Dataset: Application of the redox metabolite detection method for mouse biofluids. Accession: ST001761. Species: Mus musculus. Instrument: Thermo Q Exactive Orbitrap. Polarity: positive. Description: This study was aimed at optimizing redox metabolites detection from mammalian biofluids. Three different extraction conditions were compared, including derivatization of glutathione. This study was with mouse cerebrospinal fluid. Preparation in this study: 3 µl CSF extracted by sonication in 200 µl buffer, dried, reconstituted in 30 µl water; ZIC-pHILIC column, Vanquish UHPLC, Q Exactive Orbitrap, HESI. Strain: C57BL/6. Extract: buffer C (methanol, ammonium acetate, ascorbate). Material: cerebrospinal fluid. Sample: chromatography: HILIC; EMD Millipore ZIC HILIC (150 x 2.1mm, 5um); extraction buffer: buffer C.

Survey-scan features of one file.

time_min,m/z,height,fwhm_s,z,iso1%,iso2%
14.74,184.124,3.0e5,26,-,-,-
14.77,75.100,3.3e5,18,-,-,-
14.82,185.127,6.1e6,27,-,-,-
14.89,114.091,5.2e5,12,-,-,-
15.07,139.123,7.2e5,26,-,-,-
15.07,75.100,3.4e5,30,-,-,-
15.09,128.953,6.6e5,97,-,-,-
15.09,114.091,5.7e5,15,-,-,-
15.40,74.097,5.7e6,8,-,-,-
15.52,75.100,3.9e5,17,-,-,-
15.55,74.096,8.2e6,14,1,4,-
15.55,101.071,2.1e5,35,-,-,-
15.67,114.091,5.7e5,24,-,-,-
15.87,74.096,7.7e6,30,1,5,-
15.87,139.123,1.1e6,59,-,-,-
15.90,339.264,2.0e5,423,-,-,-
16.02,114.091,5.3e5,15,-,-,-
16.20,139.123,1.0e6,11,-,-,-
16.30,114.091,5.4e5,20,-,-,-
16.53,114.091,5.3e5,9,-,-,-
16.55,75.100,2.9e5,18,-,-,-
16.70,114.091,5.4e5,18,-,-,-
16.78,135.102,4.0e5,125,-,-,-
16.90,75.100,3.2e5,23,-,-,-
16.98,114.091,5.2e5,17,-,-,-
17.11,74.096,6.9e6,15,1,5,-
17.11,139.123,1.1e6,65,-,-,-
17.28,143.040,2.5e5,140,-,-,-
17.31,114.091,5.4e5,8,-,-,-
17.33,74.096,6.3e6,17,-,-,-
17.43,139.123,1.0e6,30,-,-,-
17.43,114.091,5.5e5,6,-,-,-
17.46,143.040,2.8e5,14,-,-,-
17.48,74.096,6.7e6,14,-,-,-
17.51,114.091,5.2e5,11,-,-,-
17.66,74.097,5.7e6,6,-,-,-
17.81,114.091,5.5e5,15,-,-,-
17.94,139.123,9.5e5,11,-,-,-
17.96,143.040,3.5e5,27,-,-,-
17.96,198.001,1.5e5,183,-,-,-
18.06,114.091,5.3e5,27,-,-,-
18.06,135.102,3.7e5,8,-,-,-
18.14,74.096,4.8e6,6,-,-,-
18.16,164.103,2.1e6,29,1,5,-
18.16,139.123,1.1e6,23,-,-,-
18.36,114.091,5.3e5,12,-,-,-
18.41,74.097,4.2e6,6,-,-,-
18.46,165.087,2.4e6,12,-,-,-
18.46,139.123,9.8e5,27,-,-,-
18.46,128.953,6.5e5,184,-,-,-
18.54,128.953,8.0e5,8,-,-,-
18.56,135.102,4.0e5,42,-,-,-
18.59,165.087,2.9e6,8,-,-,-
18.66,165.087,3.1e6,15,1,6,-
18.66,143.040,3.0e5,53,-,-,-
18.66,75.100,2.9e5,26,-,-,-
18.79,75.100,3.2e5,87,-,-,-
18.92,296.926,1.7e5,103,-,-,-
18.99,74.096,5.8e6,23,-,-,-
18.99,139.123,9.2e5,27,-,-,-
19.02,128.953,2.8e6,11,-,-,-
19.02,202.922,2.0e5,63,-,-,-
19.19,114.091,5.2e5,9,-,-,-
19.32,128.953,2.4e7,9,-,-,-
19.34,74.096,5.3e6,29,-,-,-
19.34,139.123,7.9e5,11,-,-,-
19.37,128.948,2.0e5,9,-,-,-
19.42,128.953,3.6e7,6,-,-,-
19.42,180.964,1.8e5,74,-,-,-
19.52,128.948,3.8e5,11,-,-,-
19.52,570.846,2.8e5,36,1,10,-
19.52,698.791,2.6e5,45,-,-,-
19.52,764.737,2.1e5,47,-,-,-
19.52,782.774,1.7e5,44,-,-,-
19.54,135.101,4.7e5,44,-,-,-
19.54,128.958,2.3e5,18,-,-,-
19.54,212.032,1.9e5,39,-,-,-
19.57,128.953,4.7e7,9,1,1,1
19.59,128.958,3.0e5,23,-,-,-
19.62,168.946,5.0e6,35,-,-,-
19.62,114.091,6.3e5,41,-,-,-
19.62,314.902,6.2e5,35,-,-,-
19.62,592.802,4.0e5,42,-,-,-
19.62,128.949,4.0e5,29,-,-,-
19.62,420.866,2.5e5,39,-,-,-
19.62,354.895,2.4e5,36,-,-,-
19.62,720.774,2.4e5,44,1,9,-
19.64,340.881,3.8e6,33,1,4,2
19.64,486.838,1.1e6,41,1,6,-
19.64,402.882,7.8e5,33,-,-,-
19.64,296.917,6.4e5,33,1,6,-
19.64,464.882,2.8e5,33,-,-,-
19.64,804.757,2.0e5,45,1,19,-
19.67,234.917,1.0e7,33,1,2,-
19.67,274.910,7.8e6,33,1,3,2
19.67,380.874,2.4e6,35,1,4,2
19.67,446.846,1.8e6,36,1,5,-
19.67,318.899,1.2e6,32,-,-,-
19.67,552.810,1.1e6,42,1,7,-
19.67,424.864,7.9e5,32,1,6,-
19.67,252.928,6.6e5,35,-,-,-
19.67,658.774,4.7e5,45,-,-,-
19.67,530.829,4.2e5,39,1,7,-
19.67,636.792,4.0e5,44,-,-,-
19.67,508.846,4.0e5,35,1,7,-
19.67,592.828,3.3e5,44,1,9,-
19.67,486.864,2.9e5,33,-,-,-
19.67,676.810,2.8e5,38,1,16,-
19.67,654.828,2.4e5,35,1,12,-
19.67,541.819,1.8e5,50,-,-,-
19.67,738.811,1.5e5,32,-,-,-
19.67,822.792,1.5e5,36,-,-,-
19.69,208.938,1.1e6,35,-,-,-
19.69,358.892,4.1e5,35,-,-,-
19.69,614.810,3.5e5,44,-,-,-
19.69,698.764,1.6e5,44,-,-,-
19.69,826.738,1.6e5,48,-,-,-
19.74,234.077,3.2e5,50,-,-,-
19.77,128.959,3.5e5,18,-,-,-
19.77,157.083,1.6e5,39,-,-,-
19.80,135.101,4.6e5,15,-,-,-
19.80,605.792,1.4e5,45,-,-,-
19.85,140.971,2.0e5,77,-,-,-
19.87,74.096,4.8e6,9,-,-,-
19.87,135.102,4.2e5,57,-,-,-
19.97,139.123,8.9e5,32,-,-,-
20.07,74.096,5.2e6,20,-,-,-
20.10,144.927,1.0e6,11,-,-,-
20.10,113.107,5.3e5,290,-,-,-
20.17,290.884,3.7e5,17,-,-,-
20.17,356.855,2.1e5,15,-,-,-
20.17,396.848,1.9e5,15,-,-,-
20.20,74.096,6.1e6,21,-,-,-
20.20,114.091,5.6e5,9,-,-,-
20.20,250.891,3.9e5,20,-,-,-
20.22,144.927,1.6e6,8,1,1,-
20.25,160.901,6.6e5,8,-,-,-
20.25,184.920,1.9e5,24,-,-,-
20.30,266.865,2.7e5,36,-,-,-
20.32,114.091,5.1e5,8,-,-,-
20.32,306.858,2.1e5,20,-,-,-
20.32,322.831,1.4e5,35,-,-,-
20.35,200.894,1.6e5,38,-,-,-
20.45,74.096,5.5e6,8,-,-,-
20.47,282.839,2.5e5,30,-,-,-
20.50,160.901,1.4e6,23,-,-,-
20.57,162.899,2.2e5,36,-,-,-
20.57,94.930,1.9e5,23,-,-,-
20.60,176.875,7.7e5,24,-,-,-
20.60,114.091,5.2e5,11,-,-,-
20.60,298.813,1.7e5,20,-,-,-
20.60,178.873,1.7e5,23,-,-,-
20.65,74.096,5.1e6,6,-,-,-
20.70,74.096,5.0e6,15,-,-,-
20.70,94.930,1.5e5,9,-,-,-
20.78,113.107,5.7e5,20,-,-,-
20.85,114.091,4.9e5,18,-,-,-
20.93,128.953,5.6e5,12,-,-,-
